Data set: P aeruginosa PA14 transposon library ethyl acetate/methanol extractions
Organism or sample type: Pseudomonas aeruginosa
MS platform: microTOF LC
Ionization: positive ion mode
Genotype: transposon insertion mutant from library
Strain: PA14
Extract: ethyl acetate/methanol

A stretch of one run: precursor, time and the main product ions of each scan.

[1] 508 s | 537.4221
m/z	Relative intensity
369.191	100

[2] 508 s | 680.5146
m/z	Relative intensity
665.463	5
664.443	11
663.453	19
609.397	6
608.391	23
607.389	63
557.284	3
553.321	3
552.337	23
551.326	70
498.590	2
497.272	3
496.268	27
495.264	100
494.273	3
441.207	5
440.201	22
439.201	56
384.139	5
383.137	21
374.941	2
327.089	4
307.106	2
251.051	2
203.817	2

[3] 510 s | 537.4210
m/z	Relative intensity
384.881	52
370.206	77
369.217	100
145.006	57

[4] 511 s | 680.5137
m/z	Relative intensity
674.089	3
665.479	3
664.445	9
663.451	36
609.397	6
608.394	24
607.394	69
556.049	2
555.328	2
553.331	4
552.332	23
551.327	87
497.271	7
496.270	23
495.264	100
445.452	3
440.207	17
439.201	58
431.187	2
384.149	6
383.140	22
363.163	3
328.086	2
327.080	4
309.125	3
307.107	6
252.037	2
251.046	4

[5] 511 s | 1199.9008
m/z	Relative intensity
686.438	7
685.438	13
539.397	6
538.399	29
537.395	100

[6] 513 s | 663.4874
m/z	Relative intensity
617.603	2
609.405	4
608.398	13
607.393	34
553.340	8
552.334	22
551.328	64
497.272	8
496.270	26
495.269	100
440.203	12
439.204	66
384.149	8
383.142	35
328.086	3
327.079	11
307.114	4
251.048	6

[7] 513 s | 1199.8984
m/z	Relative intensity
686.439	6
685.437	12
539.398	6
538.400	22
537.395	100

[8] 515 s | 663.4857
m/z	Relative intensity
608.392	5
607.390	19
553.329	5
552.331	22
551.328	51
496.271	22
495.265	100
478.531	2
441.204	4
440.208	13
439.202	65
384.144	4
383.143	25
327.082	11
307.117	2
251.048	3
147.110	3
130.047	2

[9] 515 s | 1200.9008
m/z	Relative intensity
686.441	7
685.436	16
540.394	2
539.396	8
538.398	35
537.396	100

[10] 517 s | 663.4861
m/z	Relative intensity
610.385	2
609.397	4
608.391	11
607.390	21
577.794	3
569.535	2
553.329	6
552.701	3
552.332	24
551.997	2
551.328	64
533.069	5
519.180	4
497.383	2
497.264	4
496.471	4
496.269	24
495.265	100
441.063	3
440.206	28
439.205	48
384.147	10
383.144	45
363.171	4
327.079	14
307.103	3
253.060	2
147.113	6
